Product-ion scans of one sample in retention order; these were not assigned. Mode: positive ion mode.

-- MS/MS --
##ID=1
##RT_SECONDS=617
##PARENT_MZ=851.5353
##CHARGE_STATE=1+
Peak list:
851.5303 ... 100

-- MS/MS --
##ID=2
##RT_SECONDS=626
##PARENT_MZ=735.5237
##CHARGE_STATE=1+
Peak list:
735.6816 ... 3, 735.6310 ... 3, 735.5197 ... 100

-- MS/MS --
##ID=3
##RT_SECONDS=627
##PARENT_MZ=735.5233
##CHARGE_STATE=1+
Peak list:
735.5200 ... 100

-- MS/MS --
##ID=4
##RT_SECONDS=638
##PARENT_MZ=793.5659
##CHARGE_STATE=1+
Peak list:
793.7446 ... 3, 793.5619 ... 100

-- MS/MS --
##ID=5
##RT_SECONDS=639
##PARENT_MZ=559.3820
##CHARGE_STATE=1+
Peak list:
559.3793 ... 100

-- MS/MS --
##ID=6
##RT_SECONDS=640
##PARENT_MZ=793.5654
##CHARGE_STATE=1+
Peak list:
793.7448 ... 4, 793.6863 ... 3, 793.5617 ... 100

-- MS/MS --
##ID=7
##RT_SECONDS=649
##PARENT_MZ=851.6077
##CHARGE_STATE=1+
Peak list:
851.8073 ... 3, 851.6034 ... 100

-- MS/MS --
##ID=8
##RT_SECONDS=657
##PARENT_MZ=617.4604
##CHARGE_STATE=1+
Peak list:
617.4582 ... 100

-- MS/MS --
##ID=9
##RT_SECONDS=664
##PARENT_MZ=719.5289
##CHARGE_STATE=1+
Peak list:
719.5258 ... 100, 149.9933 ... 1

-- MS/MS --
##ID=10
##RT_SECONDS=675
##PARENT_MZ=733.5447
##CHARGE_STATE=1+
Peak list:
733.7025 ... 3, 733.6553 ... 3, 733.5411 ... 100, 732.4818 ... 4

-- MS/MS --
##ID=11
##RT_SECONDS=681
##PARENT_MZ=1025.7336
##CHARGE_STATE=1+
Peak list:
1025.7288 ... 100, 868.0614 ... 2, 826.5699 ... 2, 744.9229 ... 2, 685.4031 ... 2,
563.1784 ... 2, 448.9636 ... 1, 366.2884 ... 2, 243.9736 ... 2, 198.7737 ... 2,
178.9652 ... 1, 145.1462 ... 1, 139.8561 ... 1, 132.1241 ... 2

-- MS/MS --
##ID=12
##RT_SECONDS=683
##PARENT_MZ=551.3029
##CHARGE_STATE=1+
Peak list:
551.2983 ... 100, 549.4126 ... 1, 549.2836 ... 5, 524.3083 ... 1, 523.3064 ... 3,
522.2964 ... 3, 463.2466 ... 1, 437.2664 ... 1, 436.2559 ... 1

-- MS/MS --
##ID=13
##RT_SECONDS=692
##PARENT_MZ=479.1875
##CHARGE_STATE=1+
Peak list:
463.1548 ... 53, 412.9969 ... 48, 344.0860 ... 47, 316.7282 ... 52, 301.2984 ... 48,
259.3040 ... 50, 221.7837 ... 52, 151.1109 ... 48, 149.1324 ... 50, 137.1325 ... 62,
125.9664 ... 51, 107.0853 ... 48, 95.0850 ... 100, 83.9041 ... 44, 75.9091 ... 49,
59.9399 ... 45

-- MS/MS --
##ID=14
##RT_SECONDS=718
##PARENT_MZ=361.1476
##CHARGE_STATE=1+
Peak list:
361.1461 ... 100, 95.0853 ... 1

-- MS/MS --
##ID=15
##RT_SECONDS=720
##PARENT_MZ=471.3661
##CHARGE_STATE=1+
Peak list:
471.3640 ... 100, 452.4362 ... 5, 410.2888 ... 3, 385.1785 ... 8, 372.2603 ... 3,
364.8394 ... 3, 334.0485 ... 3, 289.7660 ... 5, 274.1489 ... 3, 236.1600 ... 3,
213.9951 ... 3, 204.0222 ... 3, 131.0704 ... 3, 80.8980 ... 3, 79.0806 ... 3

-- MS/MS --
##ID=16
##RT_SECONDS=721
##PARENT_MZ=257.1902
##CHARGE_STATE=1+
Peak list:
257.1892 ... 100, 239.1790 ... 1

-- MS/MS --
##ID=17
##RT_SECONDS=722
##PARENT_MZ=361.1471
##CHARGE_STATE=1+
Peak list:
361.1474 ... 100, 95.0857 ... 1

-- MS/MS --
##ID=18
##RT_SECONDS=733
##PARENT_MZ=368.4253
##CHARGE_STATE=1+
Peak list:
368.4252 ... 57, 349.2177 ... 77, 337.8632 ... 36, 295.1991 ... 38, 273.0528 ... 44,
223.1514 ... 42, 211.1473 ... 40, 198.0348 ... 37, 187.1479 ... 37, 185.1323 ... 40,
161.1322 ... 42, 159.1167 ... 57, 149.1324 ... 54, 147.1167 ... 70, 135.1160 ... 41,
117.0910 ... 100, 109.1008 ... 75, 107.0856 ... 52, 92.0836 ... 36, 68.9731 ... 37,
62.0726 ... 41, 59.0493 ... 88

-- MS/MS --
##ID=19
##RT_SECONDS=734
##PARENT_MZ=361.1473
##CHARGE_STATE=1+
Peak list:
361.2192 ... 12, 361.1828 ... 18, 361.1460 ... 100, 361.0818 ... 16, 360.3597 ... 1,
360.2680 ... 2, 360.2073 ... 4, 360.1707 ... 1, 359.9988 ... 1

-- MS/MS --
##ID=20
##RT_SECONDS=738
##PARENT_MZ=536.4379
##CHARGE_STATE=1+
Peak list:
536.4394 ... 100, 521.4135 ... 16, 444.3710 ... 12, 385.2880 ... 8, 326.2945 ... 20,
298.3087 ... 13, 256.2621 ... 11, 210.1390 ... 9, 187.1477 ... 8, 183.1156 ... 8,
177.1629 ... 15, 175.1473 ... 11, 171.1158 ... 12, 157.0999 ... 8, 145.1000 ... 11,
137.1317 ... 8, 123.1159 ... 11, 121.1003 ... 11, 119.0851 ... 21, 109.1004 ... 11,
105.0692 ... 8, 95.0849 ... 11

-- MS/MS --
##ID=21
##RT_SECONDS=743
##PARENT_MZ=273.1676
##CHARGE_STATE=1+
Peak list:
273.1659 ... 100, 255.1732 ... 2, 255.1381 ... 1, 241.1252 ... 1

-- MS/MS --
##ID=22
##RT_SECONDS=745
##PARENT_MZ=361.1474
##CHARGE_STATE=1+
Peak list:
361.2212 ... 11, 361.1828 ... 18, 361.1455 ... 100, 361.0846 ... 11, 360.3612 ... 1,
360.2701 ... 1, 360.2055 ... 3, 360.1692 ... 1

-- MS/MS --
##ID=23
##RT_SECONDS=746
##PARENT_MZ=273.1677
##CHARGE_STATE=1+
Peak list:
273.1659 ... 100, 255.1744 ... 1

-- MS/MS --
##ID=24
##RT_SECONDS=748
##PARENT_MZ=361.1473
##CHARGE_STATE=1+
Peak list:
361.2213 ... 11, 361.1827 ... 19, 361.1455 ... 100, 361.0846 ... 12, 360.3587 ... 1,
360.2677 ... 1, 360.2071 ... 2

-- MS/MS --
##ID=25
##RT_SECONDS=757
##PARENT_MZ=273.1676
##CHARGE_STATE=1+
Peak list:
273.1660 ... 100, 255.1730 ... 1

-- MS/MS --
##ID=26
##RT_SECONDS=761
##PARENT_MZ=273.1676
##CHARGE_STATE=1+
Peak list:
273.1658 ... 100, 255.1738 ... 1

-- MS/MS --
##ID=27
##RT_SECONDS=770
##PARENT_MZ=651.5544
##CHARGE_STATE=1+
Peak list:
651.5503 ... 100, 460.5140 ... 1, 438.2234 ... 1, 341.4003 ... 1, 309.2775 ... 1

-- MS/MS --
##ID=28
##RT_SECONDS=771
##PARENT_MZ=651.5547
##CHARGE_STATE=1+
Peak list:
651.5506 ... 100, 438.2221 ... 1, 119.0259 ... 1

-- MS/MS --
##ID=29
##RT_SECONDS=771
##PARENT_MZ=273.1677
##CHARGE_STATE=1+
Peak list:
273.1663 ... 100, 255.1736 ... 1

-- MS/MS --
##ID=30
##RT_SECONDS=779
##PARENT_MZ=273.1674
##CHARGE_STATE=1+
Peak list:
273.1660 ... 100, 255.1739 ... 1

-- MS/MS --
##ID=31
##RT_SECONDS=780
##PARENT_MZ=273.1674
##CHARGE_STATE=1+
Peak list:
273.1661 ... 100, 255.1739 ... 1

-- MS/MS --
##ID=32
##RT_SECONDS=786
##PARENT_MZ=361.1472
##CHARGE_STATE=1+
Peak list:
361.2221 ... 14, 361.1833 ... 22, 361.1463 ... 100, 361.0792 ... 4, 360.3619 ... 1,
360.2086 ... 7, 360.1728 ... 1, 360.1403 ... 1

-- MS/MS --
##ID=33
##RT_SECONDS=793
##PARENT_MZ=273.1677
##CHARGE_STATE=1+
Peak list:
273.1660 ... 100, 255.1732 ... 1

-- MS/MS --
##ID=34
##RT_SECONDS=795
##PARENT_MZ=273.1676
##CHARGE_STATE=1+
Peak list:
273.1660 ... 100, 255.1725 ... 1

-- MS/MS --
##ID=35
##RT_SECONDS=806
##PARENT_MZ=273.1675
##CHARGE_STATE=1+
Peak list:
273.1662 ... 100, 255.1751 ... 1

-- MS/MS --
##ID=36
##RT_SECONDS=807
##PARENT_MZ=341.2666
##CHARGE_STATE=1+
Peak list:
341.2646 ... 100, 341.2299 ... 13, 341.1910 ... 3, 341.1657 ... 3, 341.0926 ... 10,
340.3920 ... 3, 340.0840 ... 1

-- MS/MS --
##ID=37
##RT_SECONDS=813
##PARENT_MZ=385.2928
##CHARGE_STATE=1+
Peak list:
385.2917 ... 100, 385.1842 ... 14, 385.1379 ... 13, 384.1318 ... 1

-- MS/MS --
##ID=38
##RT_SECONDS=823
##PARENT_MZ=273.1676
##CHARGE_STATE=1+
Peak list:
273.1661 ... 100, 255.1734 ... 1

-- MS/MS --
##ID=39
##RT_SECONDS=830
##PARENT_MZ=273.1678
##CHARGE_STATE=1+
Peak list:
273.1663 ... 100, 255.1748 ... 1

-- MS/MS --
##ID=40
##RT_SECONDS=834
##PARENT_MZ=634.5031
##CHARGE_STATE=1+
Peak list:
634.4985 ... 100, 617.4927 ... 1, 616.4853 ... 3, 393.2790 ... 5, 392.2759 ... 37,
374.2678 ... 1

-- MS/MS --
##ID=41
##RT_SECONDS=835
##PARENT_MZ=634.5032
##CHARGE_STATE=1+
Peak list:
634.5007 ... 100, 616.4823 ... 2, 433.7307 ... 1, 392.2760 ... 32, 374.8102 ... 1,
374.2651 ... 1, 362.2662 ... 1, 321.7894 ... 1, 254.7470 ... 1, 249.1728 ... 1,
226.8246 ... 1, 194.8201 ... 1, 152.9238 ... 1, 120.1350 ... 1, 86.0640 ... 1

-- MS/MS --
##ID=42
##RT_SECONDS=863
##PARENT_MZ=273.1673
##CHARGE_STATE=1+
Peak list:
273.1644 ... 100, 255.2127 ... 1, 255.1737 ... 13, 255.1378 ... 8, 255.1008 ... 1,
245.1904 ... 1, 245.1544 ... 1, 241.1594 ... 1, 241.1227 ... 3, 227.1784 ... 4,
227.1437 ... 1, 227.1062 ... 1, 213.1641 ... 1, 213.1266 ... 2, 213.0920 ... 1,
199.1488 ... 1, 199.1108 ... 1, 195.1181 ... 1, 185.1328 ... 1, 185.0963 ... 1,
171.1175 ... 1, 145.1013 ... 1

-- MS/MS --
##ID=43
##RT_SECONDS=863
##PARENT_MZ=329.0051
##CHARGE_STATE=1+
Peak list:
305.0449 ... 5, 283.1703 ... 5, 206.8214 ... 4, 183.9551 ... 4, 176.9902 ... 7,
174.9918 ... 16, 116.9944 ... 7, 115.9255 ... 5, 98.9836 ... 100

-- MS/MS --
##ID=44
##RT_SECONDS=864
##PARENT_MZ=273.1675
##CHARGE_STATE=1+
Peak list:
273.1643 ... 100, 255.2086 ... 1, 255.1736 ... 13, 255.1380 ... 7, 245.1889 ... 1,
245.1542 ... 1, 245.1158 ... 1, 241.1233 ... 4, 241.0858 ... 1, 227.1787 ... 3,
227.1425 ... 1, 227.1053 ... 1, 213.1626 ... 1, 213.1271 ... 3, 213.0903 ... 1,
199.1482 ... 1, 199.1108 ... 1, 197.0957 ... 1, 195.1164 ... 1, 185.1316 ... 1,
185.0955 ... 1, 95.0848 ... 1

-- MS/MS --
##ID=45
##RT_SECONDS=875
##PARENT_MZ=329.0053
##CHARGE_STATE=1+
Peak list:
311.2068 ... 3, 311.1620 ... 4, 304.7206 ... 3, 297.1853 ... 4, 287.0298 ... 2,
283.2041 ... 2, 269.1534 ... 5, 245.0813 ... 3, 231.1398 ... 3, 213.9649 ... 3,
176.9885 ... 9, 174.9907 ... 14, 152.8930 ... 2, 140.0105 ... 5, 128.1185 ... 2,
116.9944 ... 5, 110.1133 ... 2, 98.9837 ... 100, 91.8878 ... 3, 79.9922 ... 2

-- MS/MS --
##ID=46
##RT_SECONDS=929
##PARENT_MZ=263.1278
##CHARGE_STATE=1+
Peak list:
245.2249 ... 28, 245.1886 ... 31, 245.1521 ... 64, 245.1155 ... 96, 235.1316 ... 27,
231.1728 ... 32, 231.1376 ... 39, 231.1012 ... 41, 217.1589 ... 30, 217.1216 ... 73,
203.1788 ... 33, 203.1423 ... 58, 203.1061 ... 100, 203.0690 ... 38, 189.1631 ... 44,
189.1267 ... 36, 189.0901 ... 33, 175.1111 ... 30, 161.1319 ... 25, 147.1163 ... 31,
133.1007 ... 29, 119.0851 ... 26

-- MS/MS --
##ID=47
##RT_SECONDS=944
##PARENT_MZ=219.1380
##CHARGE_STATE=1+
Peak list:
219.1353 ... 100, 201.1630 ... 6, 201.1269 ... 11, 201.0907 ... 10, 201.0537 ... 9,
191.1416 ... 6, 191.1060 ... 16, 191.0694 ... 7, 177.1268 ... 3, 177.0902 ... 8,
175.0743 ... 4, 173.1319 ... 12, 173.0954 ... 14, 173.0592 ... 4, 163.0749 ... 11,
159.1161 ... 21, 159.0800 ... 10, 149.0954 ... 3, 145.1005 ... 13, 145.0641 ... 5,
140.9997 ... 4, 131.0851 ... 6

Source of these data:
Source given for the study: environmental samples
Instrument: LTQ Orbitrap Elite
Preparation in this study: Water extracted by PPL solid-phase extraction; aerosol collected on quartz fiber filters and extracted; LC-MS/MS in positive mode on LTQ Orbitrap Elite.
Site: Tijuana River
Material: seawater or river water
Latitude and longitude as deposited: 32.55 N, 117.08 W
Method: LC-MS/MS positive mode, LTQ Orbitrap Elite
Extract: PPL solid-phase extraction
Setting: river water (Tijuana River)
Data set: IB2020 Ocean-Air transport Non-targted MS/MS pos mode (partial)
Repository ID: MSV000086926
